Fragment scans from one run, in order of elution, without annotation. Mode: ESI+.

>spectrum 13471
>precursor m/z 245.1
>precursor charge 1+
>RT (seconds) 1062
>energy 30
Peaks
242.2 <47>;
242.0 <47>;
223.9 <100>;
223.8 <93>;
133.9 <51>;
129.0 <50>;
106.3 <42>;
88.9 <43>;
86.1 <44>;
83.9 <50>;
80.7 <53>;
79.6 <42>;
77.4 <54>;
74.5 <43>;
68.3 <50>;
68.2 <47>;
68.2 <49>;
65.5 <43>;
65.5 <50>;
61.8 <45>;
60.2 <40>;
58.7 <41>;
57.3 <40>

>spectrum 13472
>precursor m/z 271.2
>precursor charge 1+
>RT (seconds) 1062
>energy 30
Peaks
225.2 <100>;
207.7 <42>;
179.4 <48>;
147.3 <40>;
121.9 <44>;
117.0 <56>;
106.0 <43>;
102.2 <47>;
97.3 <40>;
91.1 <41>;
90.0 <43>;
88.4 <51>;
87.6 <38>;
85.2 <38>;
82.4 <39>;
80.8 <39>;
77.3 <46>;
74.0 <43>;
68.1 <43>;
68.1 <51>;
63.1 <44>;
62.8 <40>;
54.6 <38>

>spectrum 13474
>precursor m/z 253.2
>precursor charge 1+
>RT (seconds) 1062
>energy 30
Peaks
222.6 <100>;
199.7 <19>;
167.6 <23>;
163.3 <22>;
152.9 <22>;
131.9 <22>;
129.1 <21>;
98.0 <18>;
86.0 <19>;
82.1 <22>;
70.9 <20>;
70.8 <24>;
69.8 <19>;
68.0 <26>;
67.3 <21>;
65.3 <21>;
65.3 <18>;
65.3 <28>;
62.8 <19>;
62.8 <24>;
62.7 <19>;
57.0 <28>;
53.9 <19>;
51.1 <21>;
50.2 <17>

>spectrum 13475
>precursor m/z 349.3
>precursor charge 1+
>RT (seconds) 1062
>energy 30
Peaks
336.6 <53>;
324.8 <43>;
301.5 <57>;
236.8 <42>;
222.6 <100>;
222.6 <73>;
188.2 <48>;
165.4 <40>;
98.8 <41>;
89.4 <47>;
85.2 <45>;
73.6 <39>;
71.6 <34>;
68.7 <38>;
68.7 <44>;
68.7 <50>;
67.3 <45>;
66.0 <43>;
65.4 <36>;
61.0 <40>

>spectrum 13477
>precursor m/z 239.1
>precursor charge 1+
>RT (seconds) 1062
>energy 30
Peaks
223.6 <19>;
222.1 <100>;
207.1 <21>;
178.2 <21>;
102.3 <19>;
98.8 <18>;
78.8 <19>;
77.4 <22>;
75.0 <20>;
71.0 <22>;
68.3 <22>;
68.2 <26>;
65.4 <18>;
64.8 <19>;
51.5 <16>

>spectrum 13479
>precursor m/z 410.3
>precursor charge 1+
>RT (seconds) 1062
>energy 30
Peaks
376.1 <31>;
301.5 <100>;
234.9 <33>;
171.5 <27>;
150.1 <30>;
141.1 <28>;
133.7 <33>;
111.4 <31>;
104.1 <31>;
103.0 <29>;
102.3 <35>;
86.2 <27>;
77.3 <32>;
73.9 <27>;
63.0 <26>;
50.8 <25>

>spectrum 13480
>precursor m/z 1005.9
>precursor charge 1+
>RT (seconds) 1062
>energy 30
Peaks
968.3 <14>;
506.5 <13>;
461.1 <15>;
326.0 <13>;
317.4 <13>;
301.5 <30>;
301.5 <16>;
242.0 <15>;
220.8 <100>;
163.4 <14>;
159.9 <13>;
126.2 <13>;
105.9 <12>;
100.5 <12>;
99.7 <12>;
94.9 <13>;
83.8 <12>;
80.6 <13>;
74.3 <14>

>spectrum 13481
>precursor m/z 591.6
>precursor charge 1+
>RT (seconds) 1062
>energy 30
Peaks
542.2 <22>;
501.2 <24>;
450.0 <24>;
384.9 <20>;
301.5 <36>;
301.5 <18>;
220.8 <21>;
220.8 <100>;
220.8 <55>;
194.4 <18>;
192.0 <17>;
188.6 <18>;
178.8 <18>;
150.5 <19>;
124.1 <23>;
98.3 <19>;
85.4 <18>;
78.2 <19>;
78.0 <22>;
78.0 <21>;
68.9 <19>;
68.8 <20>;
66.1 <18>;
66.1 <19>;
63.5 <20>;
62.7 <17>;
58.8 <18>;
56.8 <16>;
56.7 <18>;
50.7 <18>

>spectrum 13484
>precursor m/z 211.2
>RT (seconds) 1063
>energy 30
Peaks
121.2 <100>;
80.8 <77>;
79.9 <80>;
71.1 <77>;
68.1 <100>;
66.9 <68>;
65.5 <77>;
65.5 <95>;
65.4 <84>;
63.8 <74>;
63.0 <69>;
53.4 <75>;
51.8 <72>

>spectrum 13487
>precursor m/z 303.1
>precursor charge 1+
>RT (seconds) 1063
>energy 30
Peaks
301.5 <68>;
274.5 <45>;
245.6 <46>;
231.8 <45>;
223.3 <80>;
223.3 <100>;
112.5 <58>;
111.4 <40>;
108.5 <41>;
93.5 <52>;
93.4 <44>;
89.9 <46>;
76.7 <40>;
63.5 <49>;
63.4 <43>;
63.4 <41>;
61.2 <39>;
58.6 <41>

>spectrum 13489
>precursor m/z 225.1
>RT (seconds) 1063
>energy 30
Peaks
188.0 <98>;
127.8 <79>;
107.5 <81>;
97.2 <83>;
88.4 <95>;
71.3 <94>;
68.2 <100>;
65.5 <75>;
65.4 <93>;
62.8 <92>;
62.8 <77>;
60.8 <89>;
59.6 <72>;
58.5 <89>;
57.2 <74>;
51.9 <74>

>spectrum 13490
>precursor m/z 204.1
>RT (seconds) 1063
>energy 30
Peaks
170.8 <81>;
148.1 <87>;
127.7 <82>;
86.5 <85>;
80.9 <81>;
79.1 <67>;
77.3 <73>;
74.2 <90>;
71.0 <77>;
68.3 <89>;
68.3 <89>;
65.6 <75>;
65.6 <83>;
65.6 <85>;
63.0 <100>;
63.0 <71>;
58.4 <70>;
55.8 <86>;
52.5 <70>

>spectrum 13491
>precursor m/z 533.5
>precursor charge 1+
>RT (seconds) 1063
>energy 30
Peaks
401.6 <54>;
285.0 <44>;
225.3 <50>;
225.3 <100>;
169.0 <43>;
161.0 <39>;
148.7 <44>;
124.8 <46>;
109.5 <42>;
92.7 <45>;
84.5 <44>;
72.9 <49>;
70.9 <55>;
65.4 <43>;
58.2 <40>

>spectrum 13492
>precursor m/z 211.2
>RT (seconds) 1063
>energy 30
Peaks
188.2 <71>;
175.3 <68>;
170.3 <81>;
162.3 <66>;
146.8 <100>;
141.3 <67>;
106.8 <77>;
102.1 <75>;
65.4 <71>;
63.8 <82>;
62.9 <67>;
61.6 <70>;
53.7 <77>

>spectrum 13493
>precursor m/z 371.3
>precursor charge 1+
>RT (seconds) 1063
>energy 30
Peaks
329.1 <29>;
311.6 <28>;
310.2 <31>;
301.5 <52>;
248.7 <26>;
235.0 <24>;
222.3 <100>;
222.3 <51>;
197.3 <31>;
178.1 <25>;
159.3 <28>;
110.8 <27>;
108.7 <26>;
102.0 <27>;
97.6 <30>;
80.7 <26>;
78.0 <27>;
68.8 <28>;
66.0 <27>;
66.0 <29>;
65.9 <28>;
63.4 <29>;
63.4 <31>;
63.4 <27>;
58.7 <26>

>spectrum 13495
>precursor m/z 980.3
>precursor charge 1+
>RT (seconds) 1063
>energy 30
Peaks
502.9 <34>;
476.4 <30>;
420.4 <36>;
379.4 <35>;
301.5 <36>;
301.5 <41>;
222.4 <56>;
222.4 <100>;
213.5 <31>;
202.5 <30>;
198.5 <36>;
189.0 <40>;
177.9 <31>;
173.2 <33>;
159.8 <31>;
143.6 <32>;
112.9 <27>;
95.8 <28>;
86.7 <30>;
68.2 <39>;
68.2 <36>

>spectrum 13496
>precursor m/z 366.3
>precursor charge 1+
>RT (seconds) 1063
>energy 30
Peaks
301.5 <24>;
221.7 <37>;
221.7 <100>;
218.0 <19>;
193.3 <21>;
186.3 <18>;
146.9 <19>;
142.7 <21>;
142.2 <21>;
135.9 <21>;
126.3 <22>;
108.3 <19>;
88.0 <20>;
80.9 <18>;
77.4 <19>;
70.9 <19>;
68.2 <20>;
63.0 <18>;
63.0 <19>;
62.9 <16>;
52.3 <17>

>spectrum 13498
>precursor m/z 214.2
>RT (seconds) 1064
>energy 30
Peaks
175.8 <100>;
142.9 <78>;
127.0 <90>;
124.1 <87>;
124.1 <91>;
93.3 <69>;
93.2 <70>;
88.2 <80>;
81.6 <79>;
77.2 <74>;
68.0 <76>;
65.3 <93>;
62.7 <76>;
62.4 <73>;
60.4 <77>;
58.9 <66>;
54.1 <70>;
52.1 <70>;
50.5 <63>

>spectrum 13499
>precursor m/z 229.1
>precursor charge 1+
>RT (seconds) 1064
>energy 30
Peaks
224.8 <100>;
224.8 <61>;
218.8 <58>;
209.1 <78>;
204.7 <69>;
174.6 <67>;
136.5 <56>;
134.9 <71>;
122.0 <66>;
119.7 <69>;
101.9 <61>;
98.2 <77>;
95.1 <70>;
74.6 <72>;
68.8 <62>;
68.8 <62>;
68.7 <70>;
68.7 <70>;
68.6 <60>;
65.9 <59>;
64.8 <62>;
63.4 <66>;
63.3 <77>;
60.9 <73>;
56.3 <57>

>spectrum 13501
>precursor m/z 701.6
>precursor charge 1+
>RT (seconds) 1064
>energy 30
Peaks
572.4 <38>;
301.5 <100>;
189.8 <36>;
187.4 <32>;
134.7 <30>;
115.1 <35>;
102.2 <33>;
77.4 <44>;
74.1 <32>;
71.0 <35>;
65.4 <29>;
65.4 <28>;
65.2 <29>;
63.0 <37>;
63.0 <30>;
61.6 <32>;
61.0 <32>;
60.5 <30>;
58.6 <34>;
57.1 <32>;
54.9 <29>;
53.7 <32>;
51.9 <32>

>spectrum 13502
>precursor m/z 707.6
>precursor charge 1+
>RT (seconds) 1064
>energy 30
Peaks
406.5 <23>;
301.5 <38>;
295.8 <24>;
267.3 <21>;
223.0 <100>;
164.7 <22>;
163.1 <19>;
151.9 <22>;
139.4 <20>;
129.9 <23>;
113.0 <23>;
86.8 <22>;
72.8 <20>;
68.1 <26>;
68.0 <23>;
64.9 <22>;
61.0 <20>;
60.6 <19>;
59.6 <19>;
55.7 <20>;
50.8 <27>

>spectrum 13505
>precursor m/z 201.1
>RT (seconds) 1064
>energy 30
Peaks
197.6 <85>;
170.2 <94>;
158.7 <79>;
138.9 <82>;
114.2 <80>;
97.8 <91>;
85.2 <76>;
63.4 <97>;
63.4 <83>;
63.3 <90>;
60.2 <80>;
56.6 <100>;
56.5 <86>;
55.9 <88>;
50.0 <74>

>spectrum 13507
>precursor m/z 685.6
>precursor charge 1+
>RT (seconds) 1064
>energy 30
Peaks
439.6 <29>;
301.5 <36>;
301.5 <27>;
284.5 <28>;
222.7 <100>;
180.1 <31>;
154.5 <26>;
146.5 <26>;
145.1 <27>;
135.5 <28>;
113.4 <30>;
84.5 <27>;
80.6 <28>;
80.0 <30>;
77.1 <30>;
74.2 <26>;
72.9 <28>;
65.6 <29>;
65.4 <24>;
59.3 <27>

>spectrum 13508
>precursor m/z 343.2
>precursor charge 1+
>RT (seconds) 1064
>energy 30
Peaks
299.8 <43>;
298.2 <37>;
295.6 <37>;
293.7 <37>;
225.4 <100>;
211.4 <33>;
194.9 <37>;
155.7 <30>;
153.8 <36>;
127.0 <41>;
89.9 <34>;
84.6 <33>;
84.5 <43>;
77.3 <37>;
77.3 <41>;
74.1 <43>;
74.0 <33>;
68.2 <42>;
68.1 <45>;
68.1 <49>;
65.4 <36>;
62.9 <38>;
62.7 <33>;
59.8 <37>;
53.4 <34>;
52.1 <33>

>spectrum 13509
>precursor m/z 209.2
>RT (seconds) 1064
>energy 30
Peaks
171.1 <79>;
162.9 <77>;
141.5 <82>;
95.1 <71>;
87.2 <72>;
75.6 <66>;
72.7 <68>;
71.1 <75>;
68.2 <79>;
68.2 <100>;
66.9 <77>;
65.4 <66>;
63.0 <65>;
61.5 <63>;
56.1 <69>;
56.1 <76>;
54.0 <67>

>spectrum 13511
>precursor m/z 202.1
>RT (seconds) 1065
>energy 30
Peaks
202.3 <73>;
180.8 <88>;
170.5 <81>;
104.0 <89>;
103.6 <83>;
93.5 <75>;
68.8 <84>;
68.7 <92>;
66.1 <71>;
66.0 <75>;
64.1 <89>;
63.5 <86>;
63.4 <100>;
63.4 <79>;
61.0 <67>;
59.7 <88>;
58.7 <83>;
58.0 <89>;
52.9 <76>

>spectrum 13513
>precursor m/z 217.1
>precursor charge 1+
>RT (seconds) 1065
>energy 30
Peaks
186.0 <86>;
166.2 <78>;
166.2 <72>;
144.4 <70>;
136.6 <86>;
108.5 <72>;
106.2 <69>;
88.7 <77>;
74.2 <69>;
74.2 <100>;
71.8 <82>;
69.2 <78>;
68.1 <77>;
65.4 <66>;
63.0 <98>;
60.6 <68>;
55.3 <63>;
50.4 <64>

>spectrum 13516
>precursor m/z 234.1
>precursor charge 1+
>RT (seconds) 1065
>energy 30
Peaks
222.0 <70>;
217.9 <74>;
210.1 <73>;
190.9 <70>;
177.9 <83>;
165.0 <65>;
161.1 <72>;
158.4 <70>;
142.2 <78>;
92.9 <73>;
85.3 <66>;
68.1 <100>;
68.1 <76>;
62.8 <81>;
62.8 <79>;
62.8 <81>;
54.8 <64>;
53.5 <73>;
53.3 <66>;
50.3 <63>

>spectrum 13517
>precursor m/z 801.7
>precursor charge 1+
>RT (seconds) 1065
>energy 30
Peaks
710.7 <38>;
512.8 <35>;
482.6 <32>;
438.5 <38>;
404.1 <31>;
301.5 <100>;
301.5 <42>;
290.2 <36>;
288.7 <35>;
151.1 <28>;
132.1 <33>;
107.1 <30>;
92.0 <32>;
87.9 <33>;
71.6 <31>;
70.2 <31>;
68.7 <34>;
60.9 <39>

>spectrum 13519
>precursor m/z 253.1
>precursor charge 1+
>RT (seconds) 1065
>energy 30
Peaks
220.9 <56>;
220.9 <100>;
197.7 <20>;
187.6 <20>;
186.2 <20>;
183.6 <22>;
174.1 <27>;
146.0 <25>;
132.7 <23>;
126.4 <19>;
119.1 <19>;
113.2 <22>;
107.2 <20>;
102.2 <22>;
98.9 <22>;
88.1 <21>;
81.6 <20>;
78.3 <23>;
66.7 <23>;
65.1 <20>;
62.9 <21>;
50.5 <18>;
50.2 <22>

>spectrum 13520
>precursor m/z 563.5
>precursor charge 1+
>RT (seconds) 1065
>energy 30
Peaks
548.3 <51>;
378.9 <59>;
304.3 <48>;
224.6 <100>;
224.6 <76>;
190.2 <46>;
109.6 <45>;
96.8 <47>;
77.0 <53>;
75.3 <50>;
66.1 <42>;
57.4 <51>;
51.9 <44>

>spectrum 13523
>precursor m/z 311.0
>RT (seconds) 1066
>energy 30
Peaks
301.5 <60>;
267.7 <48>;
223.1 <92>;
223.1 <100>;
205.9 <52>;
193.9 <47>;
117.9 <45>;
92.4 <43>;
81.4 <40>;
77.1 <51>;
71.4 <45>;
68.6 <43>;
63.3 <44>;
63.2 <45>;
56.1 <49>;
52.6 <42>

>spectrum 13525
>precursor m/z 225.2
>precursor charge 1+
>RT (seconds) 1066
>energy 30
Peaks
208.3 <81>;
185.4 <85>;
177.1 <91>;
98.1 <76>;
86.6 <81>;
80.8 <89>;
77.2 <80>;
75.2 <82>;
70.9 <78>;
68.1 <100>;
66.5 <72>;
65.4 <76>;
65.2 <72>;
62.9 <73>;
62.8 <74>;
58.2 <82>;
54.1 <98>;
53.6 <72>

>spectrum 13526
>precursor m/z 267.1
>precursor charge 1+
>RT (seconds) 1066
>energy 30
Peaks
224.3 <100>;
224.3 <85>;
199.1 <56>;
126.4 <60>;
121.6 <64>;
106.4 <63>;
106.0 <55>;
103.4 <59>;
102.7 <63>;
102.1 <67>;
100.6 <63>;
98.5 <54>;
97.3 <64>;
92.8 <62>;
70.9 <66>;
68.1 <70>;
68.0 <64>;
68.0 <63>;
65.4 <48>;
65.4 <77>;
63.3 <62>;
62.8 <58>;
57.4 <53>;
51.7 <57>

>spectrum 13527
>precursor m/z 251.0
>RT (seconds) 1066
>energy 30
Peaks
225.3 <100>;
153.5 <48>;
142.5 <53>;
133.3 <47>;
108.3 <45>;
101.8 <48>;
82.6 <50>;
82.3 <41>;
74.2 <52>;
73.9 <51>;
70.9 <48>;
68.0 <48>;
65.3 <45>;
65.2 <42>;
61.9 <43>;
60.3 <64>;
55.9 <42>;
55.4 <45>;
53.9 <43>

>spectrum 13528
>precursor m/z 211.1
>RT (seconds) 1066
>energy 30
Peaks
195.3 <80>;
166.7 <76>;
160.8 <82>;
139.6 <100>;
127.7 <74>;
117.4 <77>;
109.3 <87>;
107.3 <75>;
88.1 <96>;
81.1 <71>;
80.5 <87>;
76.3 <81>;
74.0 <93>;
62.8 <82>;
62.7 <73>;
61.7 <74>;
61.7 <67>;
58.8 <69>;
51.6 <73>

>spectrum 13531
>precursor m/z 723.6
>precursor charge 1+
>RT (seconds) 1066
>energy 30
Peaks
721.3 <56>;
520.8 <54>;
299.1 <47>;
224.8 <100>;
213.8 <52>;
207.5 <52>;
188.0 <48>;
171.7 <54>;
141.9 <50>;
125.0 <51>;
112.1 <49>;
94.5 <49>;
83.5 <50>;
80.9 <55>;
74.3 <54>;
72.1 <60>;
68.1 <56>;
67.9 <47>;
65.5 <48>;
63.0 <42>;
62.9 <46>;
56.3 <45>;
55.6 <53>;
53.6 <49>

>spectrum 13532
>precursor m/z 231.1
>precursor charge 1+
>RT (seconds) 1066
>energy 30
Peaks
225.6 <100>;
221.3 <42>;
194.6 <45>;
193.8 <38>;
181.2 <41>;
148.4 <41>;
117.7 <46>;
107.4 <45>;
77.2 <51>;
71.0 <53>;
70.9 <51>;
68.2 <48>;
65.4 <42>;
65.3 <37>;
62.8 <37>;
62.8 <46>;
60.5 <38>;
59.7 <43>;
57.3 <40>;
54.5 <47>

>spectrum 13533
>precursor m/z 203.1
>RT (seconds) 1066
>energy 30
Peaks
198.6 <82>;
148.7 <86>;
123.9 <80>;
92.9 <77>;
77.2 <100>;
65.9 <84>;
64.5 <91>;
62.8 <100>;
52.6 <80>

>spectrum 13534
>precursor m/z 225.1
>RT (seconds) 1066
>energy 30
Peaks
218.9 <85>;
208.1 <77>;
194.0 <74>;
188.1 <79>;
185.4 <74>;
164.5 <76>;
138.5 <80>;
132.9 <91>;
132.3 <76>;
126.8 <78>;
118.1 <72>;
113.1 <71>;
108.4 <84>;
89.9 <72>;
89.5 <73>;
88.4 <81>;
84.4 <71>;
81.1 <86>;
77.1 <86>;
74.1 <76>;
68.1 <100>;
68.0 <97>;
68.0 <87>;
65.4 <71>;
62.7 <75>;
55.2 <78>

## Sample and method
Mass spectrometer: Thermo Q Exactive HF-X Orbitrap
Preparation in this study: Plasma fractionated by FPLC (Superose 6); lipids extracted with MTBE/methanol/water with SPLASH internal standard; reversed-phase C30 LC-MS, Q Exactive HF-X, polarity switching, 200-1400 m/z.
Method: reversed phase C30, polarity switching
Run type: pooled QC
Sample: sec fraction: QC Pool; material: Blood (plasma); sample source: Plasma VLDL Fraction
Data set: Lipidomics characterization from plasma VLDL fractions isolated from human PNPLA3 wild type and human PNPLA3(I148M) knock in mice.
